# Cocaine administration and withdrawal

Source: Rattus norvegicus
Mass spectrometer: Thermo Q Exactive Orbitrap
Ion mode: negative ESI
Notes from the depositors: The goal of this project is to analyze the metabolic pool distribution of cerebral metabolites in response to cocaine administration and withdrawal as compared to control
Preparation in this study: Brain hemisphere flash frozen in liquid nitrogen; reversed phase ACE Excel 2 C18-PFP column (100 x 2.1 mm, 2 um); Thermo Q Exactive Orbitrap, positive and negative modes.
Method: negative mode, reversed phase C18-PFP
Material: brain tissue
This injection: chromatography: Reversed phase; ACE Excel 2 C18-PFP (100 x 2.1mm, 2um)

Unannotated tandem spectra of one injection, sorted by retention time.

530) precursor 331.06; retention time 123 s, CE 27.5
243.11 ... 11, 269.04 ... 39, 287.06 ... 100, 313.04 ... 49

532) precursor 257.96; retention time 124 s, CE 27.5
80.86 ... 7, 178.01 ... 100, 179.00 ... 8

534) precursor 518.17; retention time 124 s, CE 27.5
194.03 ... 100

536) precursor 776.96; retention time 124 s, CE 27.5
258.04 ... 100, 518.21 ... 5, 540.19 ... 4

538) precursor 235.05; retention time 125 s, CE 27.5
73.99 ... 9, 159.99 ... 100, 161.01 ... 5, 190.97 ... 57, 192.13 ... 5

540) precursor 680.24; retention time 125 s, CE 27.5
193.99 ... 13, 220.97 ... 13, 280.93 ... 4, 305.11 ... 3, 322.97 ... 4, 338.10 ... 9, 340.83 ... 3, 383.16 ... 22, 407.07 ... 37, 408.08 ... 4, 409.25 ... 4, 425.12 ... 5, 485.18 ... 100, 486.13 ... 15, 661.39 ... 3

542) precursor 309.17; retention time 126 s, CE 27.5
96.92 ... 100, 128.00 ... 5, 181.09 ... 10, 185.17 ... 9, 229.09 ... 50, 230.15 ... 38, 264.26 ... 3, 265.11 ... 70, 266.08 ... 10, 278.00 ... 3, 291.12 ... 39, 292.15 ... 8

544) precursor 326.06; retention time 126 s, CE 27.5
164.09 ... 18, 235.98 ... 100, 266.14 ... 6, 278.07 ... 54, 308.02 ... 6

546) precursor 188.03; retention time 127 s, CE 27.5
144.06 ... 100

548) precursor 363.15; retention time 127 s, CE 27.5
222.05 ... 9, 237.05 ... 100, 238.11 ... 12, 268.08 ... 4, 280.89 ... 5, 283.08 ... 12

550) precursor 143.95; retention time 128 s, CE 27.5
143.95 ... 100

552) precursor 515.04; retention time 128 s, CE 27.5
164.05 ... 4, 188.05 ... 100, 236.04 ... 13, 278.18 ... 4, 326.12 ... 69

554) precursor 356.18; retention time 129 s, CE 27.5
194.04 ... 100

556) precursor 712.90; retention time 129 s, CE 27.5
356.06 ... 100

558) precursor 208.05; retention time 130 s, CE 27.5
119.03 ... 4, 120.01 ... 19, 121.12 ... 8, 145.00 ... 4, 146.09 ... 7, 164.03 ... 100, 190.07 ... 7

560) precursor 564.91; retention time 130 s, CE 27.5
194.03 ... 6, 355.24 ... 7, 356.19 ... 100

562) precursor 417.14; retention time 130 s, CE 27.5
208.14 ... 100

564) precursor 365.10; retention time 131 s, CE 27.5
203.06 ... 20, 275.01 ... 100, 287.07 ... 3, 305.05 ... 9, 317.17 ... 32, 347.02 ... 4

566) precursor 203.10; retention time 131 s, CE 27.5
115.99 ... 14, 142.00 ... 6, 159.17 ... 100, 186.04 ... 5

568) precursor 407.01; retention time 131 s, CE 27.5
203.00 ... 100

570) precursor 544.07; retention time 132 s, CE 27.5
202.98 ... 100

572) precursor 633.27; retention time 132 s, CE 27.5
429.21 ... 100, 430.16 ... 20

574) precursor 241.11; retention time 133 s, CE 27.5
197.10 ... 100, 198.20 ... 4

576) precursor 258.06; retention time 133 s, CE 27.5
178.03 ... 100, 179.13 ... 10, 194.07 ... 6

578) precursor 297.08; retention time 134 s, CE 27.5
144.00 ... 63, 145.01 ... 5, 145.97 ... 6, 214.93 ... 13, 217.05 ... 100, 218.13 ... 15, 233.06 ... 35, 234.08 ... 7

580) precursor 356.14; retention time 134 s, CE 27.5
194.15 ... 100

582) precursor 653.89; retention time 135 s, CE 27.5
297.04 ... 100

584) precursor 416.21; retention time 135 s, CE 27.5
373.34 ... 8, 398.26 ... 25, 399.11 ... 100, 400.10 ... 5

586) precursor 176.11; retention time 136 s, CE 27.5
131.99 ... 1, 132.97 ... 1, 148.01 ... 6, 149.12 ... 1, 156.97 ... 1, 175.95 ... 100

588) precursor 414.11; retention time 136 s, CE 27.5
189.96 ... 7, 396.31 ... 28, 397.11 ... 100, 398.17 ... 3

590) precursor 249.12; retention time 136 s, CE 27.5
131.00 ... 100, 174.04 ... 5

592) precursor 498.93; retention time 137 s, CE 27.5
249.02 ... 100

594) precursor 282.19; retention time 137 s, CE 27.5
163.08 ... 4, 207.18 ... 3, 220.06 ... 26, 238.04 ... 100, 239.09 ... 16, 263.98 ... 76, 265.15 ... 11

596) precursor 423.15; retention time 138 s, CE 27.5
217.08 ... 100, 218.03 ... 9, 261.03 ... 8, 379.12 ... 36, 380.23 ... 5

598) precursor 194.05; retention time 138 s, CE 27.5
122.17 ... 6, 122.99 ... 76, 134.96 ... 17, 194.04 ... 100

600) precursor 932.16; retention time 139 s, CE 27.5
504.18 ... 3, 770.62 ... 4, 783.89 ... 6, 792.66 ... 15, 801.71 ... 4, 832.69 ... 4, 833.67 ... 3, 841.71 ... 3, 879.30 ... 9, 888.13 ... 13, 889.23 ... 8, 892.38 ... 13, 893.34 ... 7, 901.16 ... 91, 901.99 ... 34, 910.15 ... 100, 911.09 ... 24, 911.95 ... 4, 914.29 ... 31, 915.15 ... 10

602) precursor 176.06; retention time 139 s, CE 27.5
132.06 ... 1, 147.94 ... 4, 149.16 ... 1, 175.99 ... 100

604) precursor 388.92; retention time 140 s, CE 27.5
194.01 ... 100

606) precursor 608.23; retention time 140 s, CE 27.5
240.97 ... 100, 242.08 ... 9, 563.45 ... 4, 589.20 ... 4, 590.12 ... 8, 591.34 ... 4

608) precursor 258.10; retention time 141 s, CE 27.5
73.93 ... 9, 126.07 ... 4, 170.03 ... 10, 178.06 ... 13, 199.05 ... 100, 212.11 ... 5, 240.13 ... 35, 241.21 ... 5

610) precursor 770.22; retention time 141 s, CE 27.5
395.12 ... 21, 425.28 ... 14, 505.67 ... 10, 545.86 ... 10, 548.20 ... 11, 564.88 ... 11, 619.15 ... 31, 620.06 ... 18, 637.85 ... 18, 644.02 ... 12, 653.10 ... 17, 659.03 ... 34, 672.60 ... 11, 698.37 ... 11, 699.33 ... 14, 708.84 ... 12, 711.29 ... 12, 720.23 ... 17, 725.27 ... 20, 726.41 ... 11, 727.21 ... 15, 739.47 ... 14, 741.92 ... 19, 747.94 ... 12, 751.16 ... 25, 752.24 ... 100, 753.33 ... 30, 754.35 ... 15

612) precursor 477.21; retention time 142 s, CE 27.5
377.16 ... 100, 378.22 ... 14

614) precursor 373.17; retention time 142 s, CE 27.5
148.93 ... 100, 205.96 ... 5, 222.97 ... 59, 355.23 ... 13, 356.17 ... 25

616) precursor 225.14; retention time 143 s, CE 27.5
80.93 ... 12, 83.01 ... 100, 84.06 ... 5, 124.93 ... 12, 142.99 ... 22, 180.90 ... 4, 207.04 ... 64, 208.13 ... 7, 209.06 ... 3

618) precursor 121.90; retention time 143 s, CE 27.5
77.93 ... 11, 121.96 ... 100

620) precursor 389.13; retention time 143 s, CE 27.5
233.03 ... 27, 234.09 ... 3, 245.07 ... 4, 248.07 ... 4, 263.10 ... 24, 264.15 ... 5, 265.18 ... 10, 277.07 ... 16, 289.20 ... 10, 307.12 ... 87, 308.29 ... 20, 309.13 ... 100, 310.18 ... 16, 374.02 ... 6

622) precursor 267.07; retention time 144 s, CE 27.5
96.97 ... 100, 187.09 ... 34

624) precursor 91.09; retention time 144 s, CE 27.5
58.91 ... 8, 71.00 ... 9, 88.99 ... 4, 90.98 ... 100

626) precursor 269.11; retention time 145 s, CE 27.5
113.02 ... 4, 130.92 ... 44, 181.00 ... 5, 194.13 ... 11, 207.05 ... 8, 224.98 ... 41, 251.03 ... 100, 255.10 ... 4

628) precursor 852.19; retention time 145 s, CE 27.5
253.94 ... 3, 272.10 ... 30, 497.38 ... 4, 499.12 ... 100, 500.28 ... 15, 579.13 ... 21, 580.07 ... 3, 723.19 ... 4, 834.11 ... 12, 835.23 ... 6

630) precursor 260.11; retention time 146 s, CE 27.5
130.99 ... 100, 131.95 ... 3
